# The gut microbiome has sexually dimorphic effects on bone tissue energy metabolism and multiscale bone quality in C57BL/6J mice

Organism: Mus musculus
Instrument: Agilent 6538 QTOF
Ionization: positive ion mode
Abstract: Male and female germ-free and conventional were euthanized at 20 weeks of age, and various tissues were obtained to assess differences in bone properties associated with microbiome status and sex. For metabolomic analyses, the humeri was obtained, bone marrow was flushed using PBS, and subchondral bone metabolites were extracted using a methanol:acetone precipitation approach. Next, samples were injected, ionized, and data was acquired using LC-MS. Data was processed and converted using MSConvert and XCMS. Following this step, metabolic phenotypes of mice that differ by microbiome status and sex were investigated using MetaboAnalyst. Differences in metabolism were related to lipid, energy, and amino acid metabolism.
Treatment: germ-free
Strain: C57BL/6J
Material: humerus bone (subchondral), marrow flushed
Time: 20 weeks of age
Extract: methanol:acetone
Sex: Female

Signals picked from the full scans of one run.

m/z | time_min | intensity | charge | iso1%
268.257 | 24.25 | 2.0e3 | - | -
991.792 | 24.25 | 1.8e3 | - | -
703.855 | 24.28 | 1.8e3 | - | -
447.901 | 24.30 | 2.3e3 | - | -
305.154 | 24.32 | 4.8e3 | - | -
226.210 | 24.32 | 1.5e3 | - | -
102.232 | 24.35 | 1.3e3 | - | -
217.097 | 24.46 | 8.0e3 | - | -
331.204 | 24.48 | 1.9e3 | - | -
567.882 | 24.48 | 1.4e3 | - | -
349.176 | 24.50 | 2.2e3 | - | -
171.182 | 24.50 | 2.0e3 | - | -
160.031 | 24.53 | 2.3e3 | - | -
139.100 | 24.55 | 2.9e3 | - | -
198.121 | 24.55 | 2.5e3 | - | -
162.012 | 24.55 | 2.0e3 | - | -
282.271 | 24.55 | 2.0e3 | - | -
1032.754 | 24.57 | 1.7e3 | - | -
102.285 | 24.57 | 1.6e3 | - | -
420.875 | 24.62 | 3.9e3 | - | -
291.110 | 24.62 | 1.9e3 | - | -
284.907 | 24.62 | 1.8e3 | - | -
102.222 | 24.62 | 1.7e3 | - | -
102.239 | 24.64 | 1.7e3 | - | -
102.215 | 24.66 | 1.9e3 | - | -
702.850 | 24.71 | 8.6e3 | - | -
269.991 | 24.73 | 2.8e3 | - | -
102.250 | 24.73 | 1.5e3 | - | -
880.822 | 24.75 | 1.5e3 | - | -
162.996 | 24.78 | 7.4e3 | - | -
349.176 | 24.87 | 2.0e3 | - | -
